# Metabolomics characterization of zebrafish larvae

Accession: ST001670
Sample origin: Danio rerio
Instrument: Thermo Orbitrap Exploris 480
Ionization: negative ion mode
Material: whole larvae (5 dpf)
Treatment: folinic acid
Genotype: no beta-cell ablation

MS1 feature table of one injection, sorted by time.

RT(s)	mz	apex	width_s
145	420.116	8.3e4	7
145	178.051	8.1e4	5
145	229.181	8.1e4	7
145	223.076	7.9e4	4
145	795.517	7.4e4	9
145	146.908	7.0e4	6
145	333.207	6.8e4	15
145	784.634	6.5e4	13
145	169.048	6.3e4	3
145	301.023	6.1e4	7
145	182.119	6.0e4	4
145	278.107	6.0e4	8
145	283.155	5.6e4	26
145	253.075	5.5e4	5
146	318.023	2.8e5	5
146	150.002	1.8e5	5
146	240.045	7.7e4	4
146	129.976	7.0e4	12
146	79.030	4.8e5	11
146	146.025	2.8e5	5
146	154.991	2.6e5	5
146	231.008	1.6e5	5
146	313.011	5.3e4	4
147	227.093	4.7e5	5
147	133.992	3.1e5	6
147	375.202	3.0e5	8
147	422.076	2.5e5	5
147	156.987	1.0e5	4
147	201.113	9.9e4	5
147	309.157	6.4e4	4
147	444.080	6.3e4	3
148	206.155	1.2e5	4
148	771.630	1.1e5	12
148	425.182	9.5e4	5
148	357.222	6.1e4	6
148	281.097	6.0e4	5
148	407.274	2.0e5	6
148	281.060	1.9e5	5
148	250.959	1.5e5	5
148	279.042	1.4e5	4
148	362.164	1.1e5	4
148	396.275	7.6e4	8
148	373.187	6.1e4	12
149	311.071	4.8e5	5
149	270.207	1.7e5	5
149	163.986	1.6e5	5
149	195.043	1.4e5	6
149	272.060	1.3e5	5
149	150.988	8.5e4	5
149	137.892	7.7e4	4
150	104.025	3.2e5	16
150	255.081	3.0e5	8
150	215.165	2.0e5	4
150	498.289	1.7e5	5
150	151.046	1.6e5	6
150	433.289	1.4e5	6
150	343.213	9.9e4	6
150	232.925	7.6e4	9
150	770.627	7.1e4	12
150	790.503	6.6e4	9
150	505.187	6.5e4	5
150	327.218	6.4e4	14
150	832.513	5.5e5	9
150	780.482	1.1e5	7
150	159.894	8.2e4	12
150	110.000	8.0e4	64
150	162.982	6.5e4	16
150	244.986	5.9e4	20
151	198.034	1.2e5	5
152	152.033	5.8e5	6
152	435.305	4.9e5	5
152	211.098	2.7e5	5
152	168.103	2.5e5	3
152	117.051	2.5e5	5
152	173.118	2.4e5	5
152	153.040	2.3e5	3
152	92.051	2.2e5	6
152	118.043	2.1e5	6
152	132.868	2.0e5	5
152	271.192	2.0e5	5
152	302.070	1.9e5	5
152	211.055	1.8e5	5
152	425.167	1.6e5	3
152	194.906	1.6e5	5
152	100.961	1.0e5	8
152	134.865	1.0e5	12
152	196.035	9.5e4	5
152	149.994	9.1e4	10
152	317.161	8.1e4	8
152	83.025	7.6e4	14
152	405.178	7.4e4	4
152	288.128	6.7e4	4
152	97.947	6.6e4	3
152	99.023	6.3e4	5
152	421.038	5.9e4	4
152	119.017	5.7e4	19
152	144.992	5.6e4	17
152	356.074	2.5e5	6
152	772.633	1.9e5	13
152	362.172	1.8e5	5
152	329.176	8.2e4	5
152	368.175	6.7e4	7
153	267.081	1.3e5	4
153	408.178	6.5e4	4
154	209.068	4.0e5	6
154	210.061	2.6e5	6
154	223.798	2.5e5	7
154	120.057	2.0e5	5
154	114.936	1.4e5	4
154	221.039	1.2e5	5
154	322.978	7.5e4	7
154	258.009	6.8e4	5
154	98.059	5.3e4	5
154	808.509	3.5e5	13
154	820.513	2.3e5	7
154	221.801	1.9e5	6
154	103.015	1.1e5	51
154	97.948	9.0e4	4
154	163.076	6.4e4	5
155	269.082	3.3e5	5
156	547.295	6.0e5	5
156	172.958	5.8e5	3
156	309.171	5.7e5	3
156	398.076	5.3e5	3
156	194.906	4.6e5	3
156	302.992	4.3e5	6
156	375.039	4.1e5	6
156	227.129	3.9e5	7
156	869.517	3.9e5	5
156	292.122	3.8e5	6
156	238.076	3.4e5	3
156	185.118	2.9e5	5
156	397.187	2.9e5	3
156	201.150	2.7e5	5
156	240.059	2.4e5	6
156	241.057	1.9e5	7
156	256.192	1.8e5	4
156	338.128	1.7e5	4
156	161.489	1.7e5	3
156	273.008	1.5e5	3
156	209.046	1.5e5	5
156	372.276	1.4e5	9
156	545.279	1.4e5	3
156	236.105	1.3e5	3
156	406.100	1.3e5	3
156	359.171	1.2e5	7
156	195.066	1.2e5	5
156	350.164	1.1e5	7
156	269.140	1.1e5	7
156	297.047	1.1e5	7
156	250.014	9.5e4	7
156	329.197	9.2e4	5
156	294.179	9.2e4	3
156	360.149	9.1e4	10
156	196.994	8.8e4	8
156	237.090	8.4e4	2
156	98.171	8.3e4	3
156	287.223	7.5e4	5
156	269.103	7.3e4	3
156	297.280	7.2e4	5
156	165.023	6.6e4	10
156	329.234	6.3e4	4
156	831.503	6.1e4	5
156	396.061	6.1e4	3
156	225.025	6.1e4	6
156	203.544	6.1e4	2
156	327.233	5.9e4	6
156	171.012	5.7e4	3
156	444.081	5.3e4	5
156	784.642	5.3e4	14
156	115.076	1.7e5	4
156	164.047	1.2e5	6
156	159.030	9.3e4	7
156	895.533	8.9e4	12
156	122.976	7.1e4	11
156	127.897	5.8e4	7
157	288.929	5.6e5	5
157	117.019	4.4e5	9
157	179.035	4.3e5	6
157	89.024	4.2e5	5
157	123.902	3.3e5	7
157	126.031	1.6e5	7
157	125.900	1.6e5	8
157	809.516	1.5e5	9
157	71.014	1.2e5	9
157	225.796	1.2e5	7
157	239.966	9.6e4	12
157	454.102	8.8e4	4
157	181.062	7.6e4	5
157	398.291	7.0e4	9
158	379.015	6.0e5	4
158	257.176	3.5e5	5
158	161.009	2.8e5	9
158	213.113	2.4e5	9
158	446.096	2.3e5	5
158	214.833	1.2e5	6
158	212.835	1.1e5	7
158	80.916	7.5e4	3
158	216.830	6.7e4	5
158	98.283	5.3e4	4
